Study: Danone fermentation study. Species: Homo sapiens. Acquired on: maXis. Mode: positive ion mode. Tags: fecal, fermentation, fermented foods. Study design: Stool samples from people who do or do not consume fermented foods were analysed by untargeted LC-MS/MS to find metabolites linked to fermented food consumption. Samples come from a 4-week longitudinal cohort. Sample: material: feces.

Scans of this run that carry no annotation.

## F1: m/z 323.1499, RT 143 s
105.036 10
116.004 5
124.077 11
127.079 7
150.053 4
151.120 5
172.092 5
174.069 5
181.042 8
183.072 8
185.114 5
187.029 6
193.052 4
201.109 4
203.057 4
215.069 4
222.089 8
239.739 7
242.088 7
249.100 4
262.110 7
265.057 5
267.049 4
271.898 4
272.316 7
277.090 4
279.127 7
288.120 4
289.109 6
304.055 5
304.182 5
305.132 7
306.163 8
306.203 4
321.134 19
323.147 100

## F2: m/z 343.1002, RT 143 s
81.033 4
82.073 4
86.059 4
99.042 4
102.102 5
105.034 28
106.035 4
127.074 4
140.046 5
147.043 4
158.092 4
163.076 100
164.080 21
170.111 5
181.049 42
195.033 4
198.017 4
202.108 11
215.094 6
217.037 5
224.129 4
231.091 5
233.098 4
241.109 4
243.017 7
243.145 7
257.071 4
258.868 4
260.150 4
265.180 4
281.114 5
281.150 6
292.117 10
325.086 9
341.155 8
341.197 4

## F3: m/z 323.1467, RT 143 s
99.989 5
113.086 4
121.067 6
121.100 10
127.039 4
131.976 4
137.029 9
142.081 5
149.094 6
155.109 6
168.064 4
182.077 4
183.105 5
189.010 5
193.013 5
205.121 6
207.140 5
208.092 4
224.092 5
232.996 4
234.997 7
244.082 7
249.105 5
257.102 4
257.168 6
259.130 5
269.112 6
273.121 5
281.103 5
289.034 6
302.128 5
305.127 4
307.190 4
321.130 7
321.240 7
323.147 100

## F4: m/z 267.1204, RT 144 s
84.083 7
97.064 5
100.034 6
139.041 6
145.063 6
159.075 7
164.072 13
165.034 10
177.071 7
179.107 5
185.099 7
197.013 6
205.121 7
211.038 6
215.018 7
215.145 8
221.113 9
222.993 7
243.003 7
249.043 10
250.044 7
250.146 6
264.233 9
267.120 100

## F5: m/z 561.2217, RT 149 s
167.070 3
195.032 5
213.045 12
214.043 2
231.055 28
249.064 31
250.066 2
251.063 3
267.077 2
337.106 6
385.170 4
387.132 100
388.136 15
389.140 3
405.135 4

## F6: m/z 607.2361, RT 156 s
181.046 4
189.053 5
190.054 2
218.056 2
219.091 2
249.107 3
261.075 3
263.124 3
267.127 2
267.153 3
293.132 3
295.150 3
297.130 2
311.057 3
323.090 3
323.158 2
325.155 2
335.048 3
337.104 5
338.107 4
338.141 2
365.138 15
365.182 4
366.157 3
367.174 4
397.033 2
444.171 2
445.183 15
463.185 2
508.663 2
509.050 2
541.229 2
590.199 2
603.490 2
605.221 100
607.240 80

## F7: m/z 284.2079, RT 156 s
81.067 6
108.042 11
110.098 8
113.083 19
116.986 8
117.069 7
121.070 6
133.065 6
135.118 6
136.088 7
141.091 6
149.061 11
151.986 6
153.097 9
154.121 6
156.013 76
159.113 7
167.108 6
172.132 24
177.051 6
178.829 8
185.137 6
195.106 8
205.127 8
209.120 6
211.112 14
213.065 7
215.078 7
223.082 11
226.058 7
247.095 9
249.144 6
266.145 7
267.219 6
277.093 6
284.206 100

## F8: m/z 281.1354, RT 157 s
99.046 2
105.034 2
113.086 1
125.055 1
133.099 1
135.071 1
139.037 8
139.128 1
165.091 2
169.049 2
170.161 1
178.121 1
187.038 1
187.112 1
189.010 1
192.152 1
214.092 2
214.144 1
219.163 1
221.065 1
221.119 1
225.113 2
232.118 1
233.044 1
249.109 1
250.156 1
263.132 3
264.120 1
265.111 1
265.138 1
265.250 1
272.072 1
276.917 1
277.093 1
279.162 1
281.137 100

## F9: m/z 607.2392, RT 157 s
125.080 2
189.055 6
190.060 3
237.081 3
238.036 2
261.100 3
265.146 2
267.090 3
267.162 3
268.170 2
281.151 4
283.141 3
291.121 22
292.127 5
293.135 3
295.149 5
297.113 3
297.166 3
309.168 5
322.088 3
327.121 2
336.061 2
337.108 7
337.166 5
337.968 3
365.135 6
366.139 3
444.179 2
445.182 8
446.182 3
506.230 3
585.982 3
605.131 4
605.221 100
605.296 2
607.233 49

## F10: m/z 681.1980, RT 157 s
125.060 4
151.042 4
169.021 3
169.055 4
175.039 3
207.062 3
238.993 3
241.099 4
255.108 3
257.060 4
267.105 3
275.059 4
281.139 5
291.128 4
303.090 4
306.157 4
319.153 4
323.147 5
337.104 61
338.111 5
340.118 6
342.191 4
353.196 6
365.136 100
366.141 26
367.175 7
367.213 4
420.123 4
422.174 7
510.162 4
519.136 17
520.148 7
521.695 3
537.109 6
636.162 4
681.197 35

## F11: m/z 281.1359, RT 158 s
80.024 3
85.068 3
104.055 3
133.110 5
137.096 4
141.056 4
149.021 3
149.131 3
155.104 3
158.099 4
161.022 3
165.092 4
166.992 4
167.066 8
181.064 4
183.111 3
185.007 3
195.119 3
203.107 3
207.098 4
208.085 3
217.129 3
218.164 3
221.113 3
222.050 4
223.042 3
225.115 5
227.059 5
235.084 3
245.110 4
259.087 3
260.062 4
265.139 7
269.117 4
279.102 3
281.136 100

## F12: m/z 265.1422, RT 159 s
81.067 17
95.087 5
121.064 5
132.058 5
137.095 5
145.065 5
151.042 7
154.962 7
165.087 5
167.074 5
175.041 7
178.999 5
179.127 5
181.052 5
183.111 9
187.084 5
192.130 6
211.042 7
211.162 7
213.056 6
213.982 5
219.083 5
219.138 5
221.008 5
221.100 7
229.096 6
229.125 7
231.132 9
236.025 7
247.107 5
249.116 19
249.143 5
250.116 5
251.098 5
263.086 6
265.141 100

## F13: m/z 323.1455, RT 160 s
79.055 9
95.047 8
105.029 10
126.094 20
127.037 10
149.042 8
149.095 9
159.036 8
164.067 10
165.086 9
171.067 7
173.084 8
182.080 10
184.034 10
212.010 8
223.032 7
237.139 14
239.057 8
241.092 10
246.159 8
259.084 8
267.086 16
267.154 9
273.099 9
281.131 8
285.134 13
289.181 12
302.096 8
304.127 10
305.077 9
305.129 13
306.136 11
317.092 8
321.097 15
321.137 27
323.148 100

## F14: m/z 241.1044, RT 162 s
97.064 6
107.085 6
115.051 5
121.064 6
123.079 5
125.097 15
127.072 5
135.084 5
143.108 11
147.079 6
151.104 9
155.037 6
169.105 11
170.032 6
174.074 7
179.069 6
179.110 8
190.096 5
190.998 5
196.132 5
197.066 8
206.121 5
207.019 5
207.101 10
209.044 7
213.109 9
214.021 5
215.028 6
216.008 5
217.061 7
219.088 8
223.113 6
225.114 5
226.049 7
231.088 6
241.103 100

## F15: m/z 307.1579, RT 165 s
80.056 3
84.959 3
85.032 4
122.065 3
123.079 3
136.079 5
138.093 5
142.077 4
149.058 5
163.078 3
164.070 23
168.847 3
178.094 3
182.083 7
196.040 3
196.087 3
197.027 3
201.002 3
205.086 3
209.161 4
222.103 3
223.080 3
226.087 3
242.084 3
245.046 3
247.104 3
249.111 5
251.188 3
255.126 3
277.097 3
287.106 3
288.076 4
289.146 12
290.069 3
305.126 3
307.155 100

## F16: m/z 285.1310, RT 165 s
97.065 11
102.064 6
109.065 9
113.082 5
121.063 10
125.133 5
128.079 7
130.110 6
139.008 9
143.086 6
145.048 5
155.103 6
156.012 6
173.128 6
177.049 6
181.046 5
187.009 5
192.108 6
207.134 7
211.099 5
215.147 5
221.127 8
229.064 5
231.056 5
237.032 10
239.133 6
251.167 6
256.073 6
257.093 6
259.082 8
265.154 5
266.138 12
267.009 7
267.160 11
272.081 10
285.131 100

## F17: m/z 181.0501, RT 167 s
77.007 7
93.031 5
101.099 5
107.071 5
110.039 5
121.103 5
123.048 5
125.058 4
141.054 7
148.065 7
153.056 14
158.975 4
160.040 6
163.073 4
163.111 7
170.048 11
181.048 100

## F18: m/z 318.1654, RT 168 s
99.040 11
105.033 10
106.043 10
115.057 10
119.846 13
122.067 9
124.042 9
133.060 13
135.049 11
145.049 11
145.100 10
149.059 41
150.064 43
151.033 13
151.068 24
161.062 11
175.073 13
175.166 12
180.084 14
209.129 14
219.096 9
226.980 15
232.026 9
247.082 11
255.141 11
256.102 10
273.087 9
281.092 12
287.089 12
293.165 9
295.181 9
297.110 13
302.088 10
309.141 10
316.220 11
318.164 100

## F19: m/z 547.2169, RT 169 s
137.050 4
160.963 2
185.041 2
193.059 2
193.960 1
195.068 1
214.068 2
221.053 1
233.080 3
245.063 2
245.144 1
249.075 2
252.266 2
263.086 2
267.158 12
268.164 2
269.171 2
303.086 2
305.137 3
315.174 2
335.180 2
337.103 17
338.107 3
339.107 2
386.102 2
404.136 1
410.686 2
437.190 2
465.010 2
527.104 2
544.126 2
544.204 2
544.282 1
544.704 4
545.202 3
547.215 100

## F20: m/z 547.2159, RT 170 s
245.069 5
263.080 3
267.158 4
285.131 100
286.133 15
305.132 3
319.106 8
320.107 2
337.105 10
338.109 3
545.263 9
547.214 13

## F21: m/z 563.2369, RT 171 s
181.051 4
192.041 3
209.048 6
227.060 34
227.133 3
228.061 5
245.070 61
245.138 2
246.072 6
261.047 3
263.080 45
263.150 3
264.085 8
267.162 3
281.088 6
285.131 6
301.018 5
301.095 42
302.104 6
305.137 5
306.150 3
317.062 3
319.037 7
319.106 100
320.112 21
321.126 7
321.172 3
323.143 3
325.160 4
333.113 3
337.103 3
424.113 4
432.134 3
436.159 2
560.144 2
563.239 99

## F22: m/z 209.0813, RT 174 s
83.089 2
84.962 4
103.056 2
105.034 5
117.036 3
121.067 2
123.119 2
125.099 1
129.090 2
130.042 2
133.026 2
135.115 2
138.029 2
148.054 3
149.059 15
150.065 3
151.111 2
153.051 3
154.050 2
159.054 2
163.053 2
164.076 2
170.044 2
175.116 1
176.026 2
177.054 23
178.060 5
179.030 2
181.085 7
186.964 1
191.042 2
191.069 9
192.074 2
193.052 2
199.082 2
209.083 100

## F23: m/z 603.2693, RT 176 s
181.050 3
209.048 6
227.059 15
245.070 35
246.073 4
263.081 42
264.085 5
415.165 100
416.167 19
417.171 4
433.174 5

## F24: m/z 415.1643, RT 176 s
139.051 2
153.024 3
165.022 3
171.037 7
173.062 3
181.048 3
183.034 3
189.040 2
195.096 2
197.048 3
209.049 5
209.119 3
211.097 2
227.058 23
228.062 4
245.070 65
245.158 2
246.075 5
263.081 75
264.041 2
264.083 9
281.094 5
322.099 2
360.231 2
395.155 2
413.175 3
413.218 3
415.166 100

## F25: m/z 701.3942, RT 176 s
86.098 2
91.057 2
209.047 2
227.062 2
245.071 6
263.081 9
307.151 2
323.113 1
325.126 2
327.078 1
341.127 2
345.138 1
355.159 1
365.137 2
367.168 1
415.165 14
416.171 1
493.213 1
511.206 4
512.230 4
513.047 1
513.137 11
513.197 3
513.226 2
514.145 2
514.170 2
515.090 2
515.161 1
515.223 4
516.185 1
516.213 1
517.095 1
698.447 1
699.271 3
699.375 2
701.393 100

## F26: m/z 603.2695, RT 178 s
167.072 2
181.049 3
189.044 2
197.079 2
209.048 3
227.059 10
228.064 2
245.071 42
246.076 7
263.080 50
264.080 3
281.090 3
305.138 5
307.153 3
323.152 3
349.163 2
415.106 5
415.163 100
416.166 18
417.168 3
419.158 3
433.176 7

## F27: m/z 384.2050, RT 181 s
89.059 10
93.078 6
121.077 5
125.099 5
132.084 6
133.087 8
135.081 5
149.103 13
152.080 5
155.112 6
165.090 5
166.087 14
183.078 6
191.152 5
192.074 5
205.087 5
209.080 8
211.092 6
213.093 5
225.113 6
233.151 5
239.090 5
261.055 6
268.137 5
276.154 5
282.978 6
289.127 5
299.108 5
309.132 5
333.320 7
361.148 5
365.199 7
365.261 6
373.718 8
382.222 9
384.202 100

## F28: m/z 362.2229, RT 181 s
80.056 24
81.033 20
89.062 39
91.074 20
102.067 46
105.034 25
117.092 24
133.085 79
135.040 24
147.119 37
153.091 20
155.098 21
163.073 100
164.079 21
167.072 95
171.053 21
177.115 72
181.046 38
185.090 24
199.123 26
220.082 31
221.143 24
238.062 27
243.150 29
264.124 32
270.096 35
278.109 22
307.199 24
313.095 24
319.203 24
327.211 27
331.091 23
332.168 30
339.083 22
354.754 30
360.135 24

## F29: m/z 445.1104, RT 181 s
149.061 8
150.060 11
154.902 8
164.045 8
169.056 8
170.075 9
181.084 8
199.016 9
199.064 11
201.107 10
203.123 10
204.073 8
211.067 11
216.135 13
217.047 9
220.045 12
221.044 9
223.054 9
234.047 12
241.108 7
245.974 10
249.043 8
273.099 12
285.101 8
287.096 9
301.122 8
387.694 9
402.080 11
406.683 12
412.085 9
428.180 8
442.255 14
443.129 10
443.176 21
443.217 11
445.115 100

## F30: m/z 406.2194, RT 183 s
105.032 2
133.089 6
137.101 3
140.069 3
148.082 4
149.060 3
150.107 3
151.034 3
163.079 3
177.071 6
179.005 3
188.107 5
193.000 3
209.157 3
210.113 5
232.127 4
251.100 3
263.138 2
272.777 3
283.088 3
283.103 3
327.177 3
342.174 3
343.106 4
346.125 3
354.112 3
357.165 4
373.218 3
374.098 3
389.194 3
391.219 6
395.727 6
404.179 4
404.208 3
406.217 100

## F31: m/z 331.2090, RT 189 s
105.033 7
113.057 2
123.055 2
125.059 3
127.053 2
133.101 2
137.083 2
139.130 2
142.082 2
145.051 2
149.061 50
150.064 5
163.025 3
169.957 3
171.086 3
176.078 2
181.052 3
190.084 3
198.119 2
203.103 2
210.117 2
228.933 2
230.081 2
231.106 2
251.189 2
252.120 2
253.077 2
271.115 2
282.082 3
285.036 4
291.092 3
297.211 2
312.055 3
329.110 4
329.198 12
331.209 100

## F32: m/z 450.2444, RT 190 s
87.043 3
89.061 5
121.063 2
122.106 4
133.085 7
139.037 3
147.112 2
166.090 5
175.095 5
177.113 6
181.044 4
188.035 3
207.063 4
210.117 2
232.130 3
233.079 2
251.089 3
257.125 2
258.063 3
303.101 3
329.146 3
341.073 5
353.092 2
363.133 3
401.106 3
420.691 3
434.128 3
439.255 4
439.753 7
447.144 3
447.237 8
447.742 5
448.170 3
448.240 9
450.243 100

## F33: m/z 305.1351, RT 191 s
105.038 11
114.059 10
115.075 17
135.118 8
136.936 10
139.038 8
150.057 10
151.116 10
153.123 6
157.997 9
170.112 7
179.111 11
181.049 20
185.132 6
189.038 10
191.108 22
192.096 8
197.009 10
209.050 7
227.128 19
230.112 7
235.095 8
241.055 7
245.148 11
246.120 7
263.073 7
276.097 10
276.125 8
287.192 11
289.112 10
289.155 23
294.099 10
301.069 9
303.120 14
303.338 10
305.132 100

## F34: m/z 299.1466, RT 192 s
78.056 6
79.053 6
103.077 5
110.069 8
115.043 6
121.093 5
125.066 7
135.043 6
139.073 5
141.087 6
144.922 6
149.984 4
151.115 4
160.067 6
162.066 5
168.023 5
176.118 5
177.132 7
183.097 14
189.093 10
195.107 10
223.139 7
225.116 7
237.040 7
237.122 6
246.058 7
248.139 9
249.042 5
257.252 8
269.044 6
271.076 6
271.102 6
272.086 5
283.090 6
297.171 14
299.145 100

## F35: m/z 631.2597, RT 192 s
123.042 6
149.058 8
155.070 6
181.050 100
181.127 4
182.055 6
191.076 4
199.061 8
217.120 10
225.106 7
253.079 5
253.143 11
254.152 5
261.096 7
267.115 5
272.175 6
277.091 7
280.088 4
289.162 11
312.116 5
321.167 13
335.179 8
337.074 6
343.103 29
343.158 4
351.170 5
354.200 4
371.149 5
389.033 4
399.142 6
400.102 5
463.171 5
505.339 5
595.277 5
600.647 5
629.226 5

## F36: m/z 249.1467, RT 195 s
82.943 5
97.973 6
115.079 12
137.060 13
150.074 9
151.071 10
156.979 6
160.061 10
161.095 7
167.073 6
170.096 7
173.091 7
185.053 6
188.099 20
191.113 7
192.068 7
204.181 17
225.042 6
231.146 9
245.036 7
247.087 11
249.147 100

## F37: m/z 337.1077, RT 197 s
138.059 1
139.990 1
157.124 1
163.052 1
165.088 1
167.030 1
167.068 1
173.055 1
181.049 1
189.085 1
189.210 1
197.044 1
209.116 1
217.071 1
221.077 1
223.096 1
229.089 1
231.098 1
231.985 1
232.931 1
282.132 1
285.071 1
285.125 1
295.035 1
321.175 1
330.190 1
335.182 17
337.104 100

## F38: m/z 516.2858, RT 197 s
89.059 6
125.092 4
126.097 4
133.086 4
135.115 9
142.982 5
166.092 8
177.119 4
179.036 4
188.106 9
192.885 4
205.050 4
209.149 4
210.117 9
211.172 14
213.046 5
218.095 4
220.125 6
229.076 4
234.098 4
249.101 5
267.053 4
289.195 5
295.930 4
296.094 4
307.159 4
313.128 5
313.150 4
337.100 5
347.184 5
424.203 5
432.113 4
455.249 5
513.275 10
514.290 11
516.287 100

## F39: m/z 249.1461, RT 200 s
83.051 2
107.082 1
122.969 2
129.051 2
134.042 2
137.027 1
141.066 3
143.068 2
148.077 2
148.101 2
158.013 3
193.106 3
205.054 3
216.066 2
221.012 2
231.136 2
233.042 2
249.146 100

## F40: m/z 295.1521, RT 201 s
83.050 6
87.958 10
93.071 7
105.068 5
110.066 7
121.106 5
123.117 6
127.004 6
131.085 10
132.076 5
133.100 5
137.102 5
141.053 5
143.087 6
149.097 5
151.069 7
160.121 5
163.112 5
193.129 8
197.013 5
204.939 6
210.130 5
215.020 5
223.141 6
230.081 9
243.027 5
244.146 6
275.057 6
278.142 9
279.226 5
281.070 5
283.101 7
285.061 5
293.123 12
293.171 12
295.152 100
